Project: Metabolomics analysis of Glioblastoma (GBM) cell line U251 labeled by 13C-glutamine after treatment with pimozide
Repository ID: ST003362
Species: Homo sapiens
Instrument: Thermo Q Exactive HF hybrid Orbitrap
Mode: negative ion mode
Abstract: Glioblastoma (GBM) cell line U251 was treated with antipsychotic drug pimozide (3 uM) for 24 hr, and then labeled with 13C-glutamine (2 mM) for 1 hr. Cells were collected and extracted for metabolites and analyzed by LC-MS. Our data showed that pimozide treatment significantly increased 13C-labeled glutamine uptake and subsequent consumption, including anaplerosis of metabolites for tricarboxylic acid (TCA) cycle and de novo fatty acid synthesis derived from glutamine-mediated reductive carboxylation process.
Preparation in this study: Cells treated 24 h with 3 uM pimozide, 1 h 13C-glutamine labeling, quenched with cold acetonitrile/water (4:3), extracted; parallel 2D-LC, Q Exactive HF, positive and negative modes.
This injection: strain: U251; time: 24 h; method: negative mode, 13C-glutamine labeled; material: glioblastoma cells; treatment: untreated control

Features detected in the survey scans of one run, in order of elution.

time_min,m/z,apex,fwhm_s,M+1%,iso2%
1.08,348.917,1.4e6,2,-,-
1.08,218.034,1.2e6,4,-,-
1.08,369.078,9.5e5,2,-,-
1.08,152.060,8.9e5,4,-,-
1.08,306.932,8.9e5,2,-,-
1.08,403.904,8.1e5,3,-,-
1.08,400.037,7.8e5,1,-,-
1.08,292.956,7.7e5,2,-,-
1.08,323.107,5.6e5,2,-,-
1.08,479.978,5.6e5,1,-,-
1.08,386.939,5.3e5,1,-,-
1.08,287.939,5.2e5,2,-,-
1.08,345.089,5.2e5,1,-,-
1.08,462.037,4.9e5,2,-,-
1.08,210.016,4.2e5,2,-,-
1.08,152.083,2.9e5,6,-,-
1.08,405.901,2.8e5,4,-,-
1.08,405.055,2.6e5,2,-,-
1.08,484.995,2.4e5,1,-,-
1.08,359.875,2.4e5,3,-,-
1.08,466.877,2.3e5,2,-,-
1.08,264.974,2.1e5,1,-,-
1.08,347.096,1.5e6,2,-,-
1.08,337.062,1.3e6,2,-,-
1.08,189.989,1.3e6,5,-,-
1.08,299.919,1.2e6,2,-,-
1.08,297.106,1.1e6,3,-,-
1.08,248.863,8.4e5,11,-,-
1.08,328.980,8.2e5,2,-,-
1.08,359.045,6.8e5,1,-,-
1.08,422.021,5.9e5,1,-,-
1.08,401.045,5.6e5,1,-,-
1.08,298.059,5.5e5,2,-,-
1.08,321.918,5.3e5,2,-,-
1.08,318.091,5.2e5,1,-,-
1.08,352.959,5.2e5,3,-,-
1.08,388.936,5.1e5,1,-,-
1.08,350.915,3.2e5,3,-,-
1.08,340.072,2.6e5,1,-,-
1.08,214.033,2.2e5,3,-,-
1.08,253.010,1.2e6,5,-,-
1.08,248.974,9.4e5,2,-,-
1.08,408.920,9.4e5,2,-,-
1.08,147.043,9.0e5,2,-,-
1.08,284.949,7.0e5,2,-,-
1.08,243.957,6.8e5,2,-,-
1.08,410.918,6.7e5,1,-,-
1.08,230.000,6.3e5,2,-,-
1.08,468.875,5.2e5,1,-,-
1.08,277.051,3.3e5,2,-,-
1.08,286.995,3.0e5,4,-,-
1.08,358.053,2.8e5,1,-,-
1.08,427.036,2.8e5,1,-,-
1.08,276.128,2.8e5,2,-,-
1.08,306.082,2.7e5,2,-,-
1.08,345.897,2.6e5,1,-,-
1.08,171.038,2.6e5,4,-,-
1.08,361.919,2.4e5,1,-,-
1.08,424.893,2.2e5,1,-,-
1.08,293.900,2.0e5,2,-,-
1.09,82.972,1.5e6,9,-,-
1.09,345.944,1.3e6,5,-,-
1.09,244.022,1.3e6,5,-,-
1.09,119.054,8.5e5,4,-,-
1.09,221.975,5.3e5,2,-,-
1.09,98.974,3.1e5,6,-,-
1.09,137.566,1.9e5,2,-,-
1.09,166.648,1.7e5,1,-,-
1.09,171.006,6.7e5,4,-,-
1.09,381.920,5.3e5,2,-,-
1.09,214.049,3.1e5,3,-,-
1.09,224.839,2.6e5,3,-,-
1.09,224.934,2.2e5,1,-,-
1.09,336.071,1.8e5,1,-,-
1.09,194.002,7.8e5,5,-,-
1.09,154.028,7.2e5,1,-,-
1.09,324.938,6.4e5,2,-,-
1.09,303.002,5.1e5,2,-,-
1.09,293.042,2.9e5,2,-,-
1.09,176.043,2.3e5,1,-,-
1.09,187.038,1.3e6,3,-,-
1.09,274.887,1.1e6,8,-,-
1.09,250.860,8.5e5,6,-,-
1.09,168.043,7.1e5,3,-,-
1.09,207.005,6.4e5,2,-,-
1.09,270.037,6.3e5,3,-,-
1.09,216.881,6.1e5,3,-,-
1.09,174.046,6.0e5,1,-,-
1.09,350.030,2.9e5,4,-,-
1.09,251.989,2.4e5,2,-,-
1.09,264.926,2.3e5,4,-,-
1.09,220.032,2.1e5,1,-,-
1.10,222.842,5.9e5,1,-,-
1.10,189.035,5.3e5,2,-,-
1.10,242.080,5.3e5,2,-,-
1.10,392.802,2.8e5,2,-,-
1.10,334.842,2.3e5,2,-,-
1.10,385.958,5.1e5,3,-,-
1.10,192.988,4.8e5,2,-,-
1.10,267.007,4.7e5,2,-,-
